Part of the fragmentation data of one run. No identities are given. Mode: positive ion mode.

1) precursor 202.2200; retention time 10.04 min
<pre>
96.0558 [5]
100.1114 [41]
102.0795 [6]
128.1352 [5]
142.0368 [3]
142.1553 [100]
143.1666 [18]
148.0981 [2]
</pre>

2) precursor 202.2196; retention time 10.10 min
<pre>
86.0829 [12]
100.1068 [61]
142.1630 [100]
143.1508 [2]
158.0121 [2]
161.0349 [3]
</pre>

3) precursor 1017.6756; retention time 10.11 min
<pre>
104.1044 [100]
313.2696 [8]
478.3219 [22]
479.3258 [8]
485.2511 [9]
496.3400 [84]
497.3497 [20]
504.3380 [9]
522.3555 [49]
523.3602 [42]
540.4567 [9]
544.3438 [9]
664.4668 [9]
702.5651 [8]
723.5369 [7]
724.5466 [16]
830.3799 [8]
1017.6812 [85]
</pre>

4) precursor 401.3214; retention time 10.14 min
<pre>
97.0673 [14]
107.0772 [19]
109.0525 [16]
137.0881 [17]
165.1181 [17]
231.1560 [16]
241.0542 [14]
258.0273 [18]
264.9955 [14]
273.2146 [17]
278.2072 [17]
295.2279 [100]
324.0024 [23]
346.0013 [40]
347.3227 [17]
374.1628 [20]
385.2006 [29]
399.1154 [16]
</pre>

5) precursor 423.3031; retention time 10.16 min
<pre>
107.0866 [2]
285.1900 [1]
292.7448 [1]
294.9325 [1]
316.1497 [2]
320.2782 [1]
325.1678 [1]
333.2509 [1]
342.0921 [2]
362.1833 [1]
363.1442 [2]
375.1869 [1]
407.3317 [2]
418.8777 [1]
420.7300 [1]
420.9026 [1]
421.1694 [14]
423.3032 [100]
</pre>

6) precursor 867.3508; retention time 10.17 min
<pre>
104.1113 [68]
280.2556 [26]
309.3217 [23]
423.3140 [33]
485.2912 [25]
486.2954 [22]
506.3762 [37]
522.3552 [87]
523.3541 [87]
544.3271 [100]
546.3311 [23]
577.0316 [31]
578.0063 [32]
597.5135 [21]
696.2497 [24]
701.5267 [21]
717.4757 [21]
737.4221 [25]
</pre>

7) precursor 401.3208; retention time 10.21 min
<pre>
95.0820 [38]
112.0910 [21]
125.0946 [22]
277.2189 [48]
280.9620 [26]
281.3021 [9]
295.2293 [100]
296.2193 [31]
298.1332 [9]
302.0219 [23]
302.0962 [18]
311.2911 [10]
339.0381 [12]
346.0025 [10]
348.0076 [9]
365.2931 [39]
366.3509 [19]
370.9956 [15]
</pre>

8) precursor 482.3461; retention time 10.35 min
<pre>
55.9950 [5]
98.9826 [15]
104.1027 [100]
105.1017 [13]
113.0960 [4]
124.9967 [41]
299.2957 [6]
310.3056 [7]
324.1348 [6]
341.3018 [92]
342.3096 [18]
343.3255 [4]
378.7575 [4]
425.2351 [5]
459.1723 [5]
464.0864 [5]
464.3332 [5]
480.3097 [5]
</pre>

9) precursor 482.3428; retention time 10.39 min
<pre>
93.0695 [3]
98.9837 [5]
104.1054 [44]
105.1140 [3]
124.9975 [19]
269.0710 [3]
270.3067 [3]
297.2355 [3]
310.3035 [6]
311.3064 [3]
337.2374 [3]
341.3013 [100]
342.3076 [15]
421.2528 [4]
429.3169 [4]
435.0273 [3]
464.3127 [3]
480.2329 [3]
</pre>

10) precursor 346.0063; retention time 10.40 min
<pre>
96.9684 [7]
98.0737 [8]
99.0926 [21]
111.0854 [44]
112.0902 [28]
112.9839 [7]
113.0984 [8]
114.9328 [8]
115.9725 [7]
125.0030 [11]
157.0102 [10]
184.0596 [11]
212.0898 [10]
245.2847 [9]
258.0284 [12]
277.2214 [12]
300.0196 [11]
302.0184 [100]
</pre>

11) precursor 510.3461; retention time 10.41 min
<pre>
98.9754 [2]
104.1061 [37]
105.0904 [2]
110.0915 [1]
123.1135 [1]
124.9956 [5]
133.0824 [2]
310.0393 [1]
311.1220 [1]
321.2547 [1]
324.0155 [2]
327.2043 [9]
374.2126 [1]
413.3290 [2]
433.4094 [2]
491.9935 [1]
492.3487 [11]
510.3528 [100]
</pre>

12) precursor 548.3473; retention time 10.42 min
<pre>
103.0348 [29]
104.1069 [67]
105.0684 [12]
125.0032 [38]
321.2467 [14]
371.1633 [14]
407.1905 [18]
414.3040 [100]
415.2984 [30]
416.3102 [21]
432.3095 [29]
454.3030 [18]
455.2511 [13]
485.2614 [23]
489.2227 [36]
520.2800 [13]
530.3576 [49]
531.2607 [35]
</pre>

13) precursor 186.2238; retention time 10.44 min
<pre>
128.1497 [19]
130.1537 [100]
131.1559 [6]
</pre>

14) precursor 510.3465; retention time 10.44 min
<pre>
95.0803 [3]
104.1040 [27]
109.0919 [3]
124.9979 [8]
147.0888 [1]
184.0811 [3]
259.1548 [2]
327.2025 [5]
367.9864 [2]
371.1368 [1]
372.1136 [2]
387.4147 [1]
398.9340 [1]
443.7435 [2]
492.3413 [15]
493.3510 [5]
495.3734 [6]
510.3524 [100]
</pre>

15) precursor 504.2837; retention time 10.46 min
<pre>
103.0361 [64]
103.1029 [10]
104.0358 [9]
133.0768 [9]
235.1068 [8]
301.0962 [8]
323.1738 [14]
325.0707 [9]
361.2635 [9]
389.3545 [8]
443.2647 [13]
444.2434 [19]
445.2607 [35]
461.2707 [100]
462.2778 [28]
470.9644 [8]
486.3448 [9]
487.2506 [21]
</pre>

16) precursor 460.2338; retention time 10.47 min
<pre>
71.0075 [24]
103.0410 [100]
106.0759 [17]
114.0981 [15]
279.1472 [25]
287.0865 [19]
295.1451 [27]
313.2500 [33]
322.1646 [18]
339.2035 [35]
344.9955 [19]
345.9989 [29]
355.0582 [15]
397.2592 [26]
422.1732 [20]
441.3238 [30]
443.2113 [67]
444.1992 [38]
</pre>

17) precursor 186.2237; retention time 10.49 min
<pre>
128.1405 [15]
130.1550 [100]
186.2254 [22]
</pre>

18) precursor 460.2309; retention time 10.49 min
<pre>
97.0772 [34]
99.0621 [35]
100.0999 [36]
103.0412 [100]
105.0528 [45]
131.0627 [37]
279.1613 [40]
302.0174 [35]
339.1859 [49]
345.9800 [41]
363.9912 [43]
373.1284 [43]
385.3448 [39]
397.2484 [41]
407.3236 [44]
443.2425 [40]
458.2736 [35]
458.4464 [41]
</pre>

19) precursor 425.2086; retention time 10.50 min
<pre>
111.1116 [6]
145.0538 [7]
279.7606 [3]
289.0567 [7]
313.1205 [3]
319.3081 [4]
322.1278 [6]
323.9919 [5]
365.1888 [20]
366.2327 [6]
372.8680 [5]
380.4026 [4]
385.1890 [6]
387.2176 [6]
407.3280 [11]
407.4851 [5]
423.3006 [75]
425.2108 [100]
</pre>

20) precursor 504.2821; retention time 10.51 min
<pre>
103.0349 [45]
104.1016 [5]
131.0559 [6]
149.0685 [5]
154.0788 [5]
291.2361 [6]
323.0211 [5]
327.1548 [7]
362.9593 [5]
365.2543 [5]
385.2895 [5]
441.2374 [9]
443.2548 [15]
445.2680 [8]
461.2596 [100]
462.2710 [9]
463.2629 [5]
487.2385 [9]
</pre>

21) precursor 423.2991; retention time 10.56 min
<pre>
108.0771 [11]
125.1197 [5]
284.2437 [10]
363.1461 [13]
365.0758 [4]
365.1885 [27]
367.0617 [4]
371.2842 [6]
385.1707 [11]
389.2477 [10]
407.3265 [8]
419.9909 [4]
420.8776 [4]
420.9919 [11]
421.1708 [100]
</pre>

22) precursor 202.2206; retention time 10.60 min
<pre>
100.0058 [2]
100.1073 [65]
101.1098 [22]
102.0995 [7]
128.1365 [8]
142.1537 [100]
143.1744 [14]
146.1493 [4]
147.9338 [3]
</pre>

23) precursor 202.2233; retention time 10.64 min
<pre>
96.0767 [4]
100.1073 [75]
103.0556 [6]
133.9489 [6]
142.1569 [100]
177.9563 [5]
</pre>

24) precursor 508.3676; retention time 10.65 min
<pre>
88.0744 [2]
98.9842 [2]
104.1031 [61]
124.9939 [9]
148.1209 [3]
150.0825 [2]
279.2318 [4]
289.1742 [2]
294.2423 [3]
339.1848 [3]
347.7875 [3]
365.2918 [2]
369.3322 [2]
376.3149 [3]
385.1643 [2]
393.2067 [3]
506.3357 [2]
508.3743 [100]
</pre>

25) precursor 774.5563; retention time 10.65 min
<pre>
98.9761 [6]
125.0013 [12]
295.0151 [6]
359.3285 [5]
367.9718 [7]
378.2863 [5]
387.2760 [5]
390.2785 [6]
405.9470 [6]
423.3090 [18]
424.2978 [10]
575.0130 [6]
601.0621 [5]
684.9452 [5]
717.4570 [9]
724.9262 [5]
756.5472 [5]
774.5588 [100]
</pre>

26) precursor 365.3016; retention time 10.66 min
<pre>
97.0989 [26]
112.0927 [42]
116.9798 [18]
142.9667 [21]
258.0497 [20]
262.9882 [49]
264.9908 [18]
269.8776 [22]
281.9971 [17]
302.0253 [82]
303.0251 [29]
319.2187 [17]
323.9985 [100]
342.8167 [11]
346.0063 [44]
347.0073 [35]
348.0129 [12]
349.0785 [22]
</pre>

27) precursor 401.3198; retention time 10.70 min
<pre>
99.0697 [18]
109.1063 [18]
111.0099 [16]
119.0822 [16]
141.1088 [17]
257.1430 [15]
277.2094 [100]
279.2248 [17]
295.2362 [71]
296.2315 [25]
302.0039 [14]
310.0957 [17]
319.2824 [15]
320.2913 [17]
324.0016 [17]
340.0298 [17]
365.3072 [28]
399.3069 [17]
</pre>

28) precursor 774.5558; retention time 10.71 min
<pre>
104.1166 [10]
105.0559 [4]
109.0905 [4]
111.0409 [4]
124.9964 [19]
264.9918 [5]
395.0608 [4]
421.0888 [5]
423.3089 [8]
465.4270 [4]
474.2544 [4]
474.4494 [5]
599.0140 [5]
664.1305 [8]
697.5380 [4]
722.5051 [4]
757.5608 [8]
774.5557 [100]
</pre>

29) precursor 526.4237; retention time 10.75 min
<pre>
104.1097 [8]
124.9998 [10]
133.0846 [6]
177.1101 [4]
278.9987 [3]
283.1780 [8]
327.2024 [100]
328.2055 [8]
345.9963 [4]
349.8251 [3]
387.2282 [9]
389.9914 [9]
435.2795 [4]
483.3589 [3]
523.5927 [5]
524.3770 [7]
524.5953 [4]
526.4293 [6]
</pre>

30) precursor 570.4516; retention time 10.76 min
<pre>
133.0806 [8]
307.0842 [5]
313.1349 [4]
316.2801 [5]
353.2094 [5]
354.2691 [9]
368.3291 [5]
371.2341 [100]
372.2314 [18]
373.2363 [6]
373.3342 [6]
397.2997 [8]
407.1110 [4]
433.2468 [5]
505.3670 [4]
551.5466 [4]
553.4196 [26]
567.3239 [4]
</pre>

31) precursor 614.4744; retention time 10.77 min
<pre>
112.1172 [5]
119.0809 [6]
129.0883 [5]
133.0760 [6]
282.2416 [5]
405.3921 [7]
415.2498 [100]
416.2638 [19]
417.2625 [6]
419.1158 [7]
420.0325 [5]
426.9296 [5]
437.3232 [16]
438.3205 [11]
455.9657 [8]
477.3388 [18]
597.4551 [6]
600.3489 [7]
</pre>

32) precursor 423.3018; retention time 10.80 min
<pre>
105.0615 [1]
149.0601 [2]
227.8240 [1]
263.2425 [1]
305.1321 [1]
328.1994 [1]
352.3246 [1]
353.2114 [1]
363.1667 [2]
365.2030 [2]
371.1523 [2]
376.3170 [2]
391.3383 [1]
406.3079 [1]
407.3131 [2]
421.1619 [17]
421.6973 [1]
423.3070 [100]
</pre>

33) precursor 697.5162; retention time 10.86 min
<pre>
93.0698 [2]
124.9935 [9]
155.0928 [2]
324.0064 [3]
330.9438 [4]
345.2514 [3]
352.3472 [2]
353.2132 [3]
459.2602 [3]
546.3564 [3]
557.4151 [11]
558.4141 [5]
617.3067 [3]
638.4598 [26]
639.4521 [9]
680.4343 [7]
681.4330 [5]
697.5194 [100]
</pre>

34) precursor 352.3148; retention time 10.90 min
<pre>
91.0487 [4]
97.0963 [4]
107.0776 [4]
109.0995 [8]
111.1152 [4]
123.1140 [5]
133.0690 [3]
137.1276 [3]
299.2557 [5]
307.2970 [14]
317.2863 [18]
319.2887 [3]
329.0916 [3]
335.0715 [4]
335.2940 [100]
336.2976 [20]
337.3840 [3]
352.3158 [12]
</pre>

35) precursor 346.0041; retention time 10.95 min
<pre>
98.0731 [29]
101.9540 [26]
112.1023 [55]
119.0768 [26]
124.9921 [18]
127.9725 [30]
180.9572 [13]
258.0287 [65]
260.0262 [16]
267.0995 [19]
300.0107 [12]
302.0156 [100]
302.1151 [26]
303.0379 [33]
327.1427 [15]
330.1951 [16]
330.3399 [28]
344.0059 [24]
</pre>

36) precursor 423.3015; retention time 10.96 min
<pre>
112.0031 [2]
125.0354 [2]
127.1137 [3]
265.9879 [2]
271.1001 [2]
273.2138 [2]
281.3050 [1]
365.1901 [5]
366.0778 [1]
366.1822 [2]
367.9922 [2]
382.2182 [2]
385.1632 [1]
389.2940 [2]
418.6642 [1]
420.8855 [1]
421.1642 [19]
423.3051 [100]
</pre>

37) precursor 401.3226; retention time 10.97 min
<pre>
96.0793 [28]
112.0943 [29]
119.0847 [37]
131.0739 [33]
139.0741 [32]
250.0808 [37]
255.0189 [42]
277.2242 [100]
289.0882 [23]
295.2283 [64]
299.1840 [35]
306.9294 [24]
336.2968 [25]
350.1868 [25]
365.2985 [98]
366.3124 [35]
399.1129 [34]
399.3147 [54]
</pre>

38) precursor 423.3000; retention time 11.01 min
<pre>
127.1006 [11]
267.2425 [8]
305.2465 [5]
307.1379 [4]
312.2049 [6]
347.1321 [9]
353.2226 [11]
363.1519 [17]
364.1526 [11]
366.1926 [9]
369.1564 [10]
373.7047 [12]
383.1996 [7]
386.2831 [8]
407.3973 [9]
409.0791 [5]
419.8632 [3]
421.1603 [100]
</pre>

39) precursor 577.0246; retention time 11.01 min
<pre>
266.0381 [19]
330.0429 [55]
343.0156 [27]
346.0322 [15]
374.0358 [100]
375.0400 [24]
418.0501 [13]
419.0371 [18]
435.2430 [24]
436.3442 [14]
437.3147 [42]
517.2158 [39]
518.2410 [15]
533.0422 [19]
533.2112 [16]
534.0403 [15]
575.2247 [71]
575.3666 [20]
</pre>

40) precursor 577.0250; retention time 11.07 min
<pre>
95.0831 [8]
119.0818 [10]
330.0418 [14]
343.0272 [9]
346.0339 [11]
347.0302 [8]
374.0321 [100]
375.0451 [17]
376.0297 [18]
413.2693 [7]
418.0200 [33]
435.2480 [10]
517.2116 [21]
530.2602 [7]
533.2115 [8]
575.2256 [39]
575.3956 [13]
577.0202 [16]
</pre>

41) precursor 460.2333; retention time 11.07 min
<pre>
103.0327 [100]
121.0986 [25]
275.1919 [22]
300.0336 [22]
311.2740 [31]
321.1606 [28]
323.2060 [26]
339.2032 [67]
346.0261 [46]
360.9261 [22]
361.3194 [23]
365.3045 [49]
373.2692 [24]
386.2013 [26]
397.2260 [49]
423.2820 [26]
443.2430 [24]
458.3403 [22]
</pre>

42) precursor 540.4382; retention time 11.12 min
<pre>
133.0760 [6]
256.2637 [26]
262.9844 [6]
282.2834 [27]
283.1743 [15]
324.0063 [7]
327.2002 [100]
328.2152 [6]
357.2773 [4]
390.2925 [5]
405.6722 [4]
406.0111 [6]
460.1115 [4]
493.2900 [6]
521.3456 [5]
523.4216 [5]
537.3945 [28]
538.3992 [26]
</pre>

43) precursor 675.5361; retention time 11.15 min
<pre>
104.1051 [5]
105.1215 [1]
124.9962 [20]
143.0058 [1]
184.0766 [9]
185.0829 [2]
264.2608 [2]
291.9555 [1]
302.0281 [1]
312.1390 [1]
373.0392 [1]
393.2939 [2]
460.2814 [1]
552.7802 [1]
657.5294 [6]
658.5294 [2]
673.5242 [1]
675.5435 [100]
</pre>

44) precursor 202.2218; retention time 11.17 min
<pre>
100.1089 [60]
100.9197 [2]
102.0809 [4]
120.0782 [2]
128.1409 [11]
142.1575 [100]
143.1615 [13]
146.1473 [14]
184.1940 [3]
</pre>

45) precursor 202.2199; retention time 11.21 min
<pre>
91.0496 [3]
98.0897 [4]
100.1106 [74]
121.1010 [4]
142.1554 [100]
143.1688 [7]
146.1543 [10]
</pre>

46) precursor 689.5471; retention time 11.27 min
<pre>
95.0795 [16]
104.1032 [18]
114.0881 [14]
121.0990 [15]
125.0224 [15]
184.0647 [13]
302.9950 [13]
318.2712 [14]
409.3493 [23]
432.2660 [13]
503.3016 [32]
531.8860 [17]
546.3378 [26]
549.4904 [100]
617.2246 [14]
671.5348 [22]
672.5233 [28]
687.2316 [14]
</pre>

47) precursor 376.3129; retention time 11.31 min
<pre>
83.0856 [1]
109.0927 [4]
156.1367 [4]
283.1911 [4]
329.0546 [3]
340.1591 [3]
374.7140 [1]
376.3155 [100]
</pre>

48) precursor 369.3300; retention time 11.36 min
<pre>
103.0389 [52]
109.0972 [75]
113.0367 [57]
121.9254 [62]
265.1794 [48]
291.2525 [75]
297.2917 [46]
299.2642 [82]
309.1542 [59]
319.8950 [73]
324.0044 [100]
326.0585 [57]
326.3092 [48]
336.0586 [45]
351.1033 [55]
352.2816 [62]
353.2424 [39]
366.7970 [39]
</pre>

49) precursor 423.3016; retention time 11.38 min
<pre>
70.0902 [1]
107.0643 [2]
281.1319 [1]
281.2195 [2]
281.8600 [1]
284.1002 [3]
328.9527 [1]
363.1018 [3]
364.1637 [3]
378.0197 [2]
378.3130 [2]
421.0152 [1]
421.1689 [17]
421.2675 [7]
423.3011 [100]
</pre>

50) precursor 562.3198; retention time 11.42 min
<pre>
104.1039 [43]
105.0665 [8]
109.0585 [11]
281.1320 [10]
285.2351 [9]
340.2576 [11]
388.2411 [8]
407.2352 [9]
409.3380 [11]
423.3122 [12]
462.2149 [8]
479.2571 [17]
503.2534 [77]
504.2506 [11]
504.3561 [9]
505.2448 [10]
560.2629 [9]
562.3207 [100]
</pre>

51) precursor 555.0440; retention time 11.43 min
<pre>
112.0145 [24]
124.9979 [14]
151.0409 [9]
277.0470 [12]
295.2225 [13]
313.1828 [13]
321.0264 [9]
324.0525 [100]
325.0633 [15]
326.0531 [16]
368.0417 [31]
371.2319 [16]
373.0984 [11]
413.2643 [98]
414.2643 [18]
417.2914 [12]
552.3768 [10]
553.2607 [38]
</pre>

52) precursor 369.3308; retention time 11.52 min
<pre>
94.9119 [52]
95.0873 [58]
103.0356 [81]
107.0886 [76]
119.0910 [60]
123.0746 [58]
130.0586 [52]
264.9784 [48]
299.2568 [48]
308.2724 [64]
309.1514 [100]
323.9965 [42]
324.3260 [60]
328.0670 [43]
335.1194 [51]
353.1792 [40]
367.1181 [78]
367.2180 [63]
</pre>

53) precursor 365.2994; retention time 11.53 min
<pre>
125.9517 [25]
151.0906 [18]
261.9818 [11]
295.2281 [20]
302.0170 [100]
302.8638 [23]
330.2536 [8]
331.1734 [17]
331.2618 [22]
346.0139 [27]
347.0090 [6]
</pre>

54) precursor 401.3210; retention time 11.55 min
<pre>
91.0513 [32]
93.0640 [65]
98.0908 [26]
100.1016 [56]
103.0520 [38]
121.0993 [30]
127.0687 [28]
133.1299 [30]
263.2495 [27]
277.2268 [100]
278.2129 [40]
279.2377 [40]
295.2396 [71]
296.2295 [27]
299.1603 [63]
336.0339 [28]
365.2917 [61]
399.3092 [43]
</pre>

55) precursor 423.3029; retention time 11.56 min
<pre>
107.0431 [1]
127.1584 [2]
206.2537 [1]
271.3393 [1]
327.2617 [1]
363.1866 [1]
365.1881 [2]
367.4495 [1]
369.1560 [1]
373.7540 [1]
381.3205 [2]
390.2871 [1]
420.9975 [1]
421.1676 [13]
423.3073 [100]
</pre>

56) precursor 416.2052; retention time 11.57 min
<pre>
101.0517 [8]
103.0350 [55]
104.0425 [8]
107.1092 [11]
117.0595 [9]
121.0832 [9]
133.0850 [11]
271.2142 [9]
273.2007 [8]
277.2123 [31]
291.2102 [11]
295.2244 [100]
297.1844 [10]
353.1661 [18]
365.3056 [52]
366.3197 [20]
383.2566 [9]
414.2114 [9]
</pre>

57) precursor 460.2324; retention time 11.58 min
<pre>
86.0719 [25]
103.0344 [100]
104.0389 [34]
314.2632 [23]
315.1763 [42]
323.1632 [21]
344.9877 [20]
363.9884 [19]
365.3209 [37]
377.3048 [24]
397.1978 [62]
403.2782 [23]
425.3182 [18]
440.4047 [20]
443.2129 [22]
444.1888 [19]
458.2498 [19]
458.3813 [20]
</pre>

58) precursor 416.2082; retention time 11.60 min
<pre>
91.0439 [12]
101.0622 [14]
103.0347 [50]
107.0863 [22]
113.1041 [11]
129.0257 [12]
274.0103 [11]
277.2164 [62]
293.2061 [11]
295.2248 [100]
327.2501 [12]
347.2735 [22]
353.1662 [11]
365.3036 [59]
366.3021 [12]
383.3149 [14]
399.2906 [11]
414.3244 [22]
</pre>

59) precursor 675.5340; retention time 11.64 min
<pre>
104.0994 [10]
115.0803 [4]
124.9983 [16]
184.1296 [4]
185.0709 [5]
295.0748 [5]
335.1038 [5]
362.3410 [5]
453.2570 [6]
459.2650 [6]
460.2864 [6]
580.2512 [6]
656.4425 [5]
656.5720 [6]
657.5866 [6]
672.4971 [4]
673.5171 [8]
675.5324 [100]
</pre>

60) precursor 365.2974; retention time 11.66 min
<pre>
107.0663 [87]
107.1429 [28]
112.0932 [52]
131.0004 [59]
133.0848 [63]
257.1730 [33]
277.2059 [72]
295.2169 [70]
302.0067 [65]
303.0333 [85]
316.9770 [100]
317.9617 [26]
320.1240 [70]
324.3120 [46]
346.0148 [67]
347.0715 [80]
348.2884 [59]
363.2895 [61]
</pre>

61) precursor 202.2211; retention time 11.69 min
<pre>
86.0930 [3]
100.1077 [84]
102.1067 [2]
128.1426 [2]
142.1593 [100]
143.1703 [5]
146.1489 [11]
147.1628 [2]
148.1525 [2]
</pre>

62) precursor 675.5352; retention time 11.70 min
<pre>
86.0895 [6]
124.9967 [27]
184.0866 [10]
309.2893 [7]
404.3496 [6]
423.3312 [7]
460.2945 [11]
479.2345 [7]
503.1727 [7]
532.4032 [7]
537.4307 [7]
546.3554 [6]
628.5754 [7]
657.5097 [12]
661.4427 [7]
672.4835 [8]
673.5051 [16]
675.5385 [100]
</pre>

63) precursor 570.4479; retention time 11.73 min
<pre>
99.0331 [9]
239.8098 [16]
283.1899 [13]
300.2266 [9]
309.2787 [9]
327.1980 [15]
338.2424 [10]
371.2233 [100]
407.8739 [12]
417.1131 [9]
421.3037 [9]
422.7307 [11]
425.3550 [11]
435.3820 [9]
440.2803 [9]
454.3183 [12]
457.2802 [8]
570.4397 [17]
</pre>

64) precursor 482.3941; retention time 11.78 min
<pre>
101.0650 [17]
133.0833 [25]
137.1432 [8]
140.8173 [8]
265.2143 [8]
271.2673 [8]
283.1740 [100]
284.1932 [9]
284.2918 [9]
288.9863 [9]
302.0397 [13]
307.1917 [10]
334.2599 [11]
339.2157 [8]
365.3003 [10]
465.3802 [15]
480.3957 [9]
480.5532 [17]
</pre>

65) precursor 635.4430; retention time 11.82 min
<pre>
117.0787 [25]
215.1626 [25]
266.2768 [46]
276.6919 [39]
284.7066 [51]
291.2148 [40]
319.2157 [47]
377.2504 [33]
395.2564 [100]
417.2362 [30]
453.3016 [40]
465.3478 [32]
528.3716 [35]
533.3384 [25]
619.2943 [25]
619.5148 [25]
632.3895 [38]
633.4023 [30]
</pre>

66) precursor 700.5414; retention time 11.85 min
<pre>
97.0619 [4]
99.0734 [4]
133.0854 [5]
233.1795 [5]
299.0562 [7]
313.2968 [5]
355.0719 [9]
357.3292 [5]
373.0962 [7]
383.2979 [4]
459.2927 [7]
460.2665 [4]
503.3145 [13]
683.5289 [57]
684.5282 [20]
686.5414 [5]
697.5231 [7]
700.5508 [100]
</pre>

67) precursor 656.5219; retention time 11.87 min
<pre>
133.0801 [7]
313.3026 [11]
315.2979 [6]
357.3295 [23]
359.3474 [7]
371.2203 [6]
401.3564 [7]
415.2490 [11]
459.2830 [27]
460.2883 [15]
479.2225 [6]
596.4812 [12]
638.3000 [11]
639.4997 [89]
640.5079 [37]
640.7419 [10]
641.4787 [15]
656.5160 [100]
</pre>

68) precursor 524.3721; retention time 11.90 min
<pre>
86.0915 [2]
104.1040 [43]
105.0991 [2]
124.9989 [16]
133.0857 [7]
134.1003 [4]
269.2838 [3]
270.3065 [8]
283.1690 [9]
298.3483 [6]
327.2005 [22]
328.2023 [4]
506.3498 [16]
507.4102 [18]
508.4328 [7]
509.3970 [5]
522.5955 [78]
524.3704 [100]
</pre>

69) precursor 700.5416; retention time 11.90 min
<pre>
133.0808 [18]
262.2010 [9]
284.7063 [15]
292.2000 [13]
309.1924 [18]
357.3322 [34]
358.3422 [12]
371.0953 [11]
438.8593 [10]
445.1154 [12]
503.2865 [37]
557.4183 [13]
586.4575 [11]
623.2673 [10]
683.5302 [100]
684.5412 [26]
685.5145 [15]
698.5372 [10]
</pre>

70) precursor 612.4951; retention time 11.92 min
<pre>
286.0221 [12]
299.0606 [18]
313.3084 [28]
339.2404 [12]
355.0672 [56]
356.0690 [28]
357.0717 [22]
357.3334 [37]
358.3503 [11]
371.2421 [37]
372.2347 [16]
401.3604 [11]
415.2468 [79]
416.2594 [23]
582.2535 [13]
595.4752 [100]
596.4955 [33]
612.5001 [97]
</pre>

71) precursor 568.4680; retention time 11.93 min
<pre>
117.0767 [8]
282.2093 [7]
283.2749 [8]
313.3061 [18]
314.3104 [10]
327.1943 [22]
328.1935 [8]
347.1061 [9]
357.3259 [19]
371.2256 [100]
372.2257 [8]
463.3992 [13]
509.3821 [9]
517.4229 [8]
540.4351 [8]
551.4521 [97]
552.4307 [13]
566.6144 [12]
</pre>

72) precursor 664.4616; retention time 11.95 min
<pre>
117.0813 [31]
294.2278 [28]
301.1145 [47]
305.3092 [27]
327.0852 [46]
337.2249 [38]
383.1297 [65]
412.2881 [30]
439.2271 [38]
468.3208 [50]
475.3028 [27]
493.3275 [32]
494.3610 [31]
495.2816 [32]
526.3553 [32]
607.3622 [100]
608.3868 [56]
644.4685 [44]
</pre>

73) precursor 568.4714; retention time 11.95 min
<pre>
133.0721 [12]
133.1431 [7]
283.1656 [8]
311.3159 [10]
313.3112 [13]
327.1981 [37]
337.2577 [10]
357.3402 [9]
358.3430 [8]
371.2351 [48]
390.9366 [7]
419.3470 [8]
464.1591 [7]
465.3701 [14]
551.4587 [100]
552.4694 [10]
553.4409 [10]
568.4747 [36]
</pre>

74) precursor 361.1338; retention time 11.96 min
<pre>
106.0618 [10]
107.0399 [8]
109.1070 [8]
129.0535 [12]
155.0788 [8]
255.0182 [8]
255.1124 [27]
279.0886 [9]
285.1177 [9]
287.1494 [12]
297.1231 [100]
298.1301 [9]
315.1278 [23]
316.1319 [8]
325.1183 [13]
343.1346 [58]
344.1430 [10]
359.2295 [13]
</pre>

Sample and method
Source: Homo sapiens
MS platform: micrOTOF-Q II
Study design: Cells infected with SARS-CoV-2 are studied by metabolomics and lipidomics using HPLC-MS to find biomarkers of the inflammatory condition.
Dataset: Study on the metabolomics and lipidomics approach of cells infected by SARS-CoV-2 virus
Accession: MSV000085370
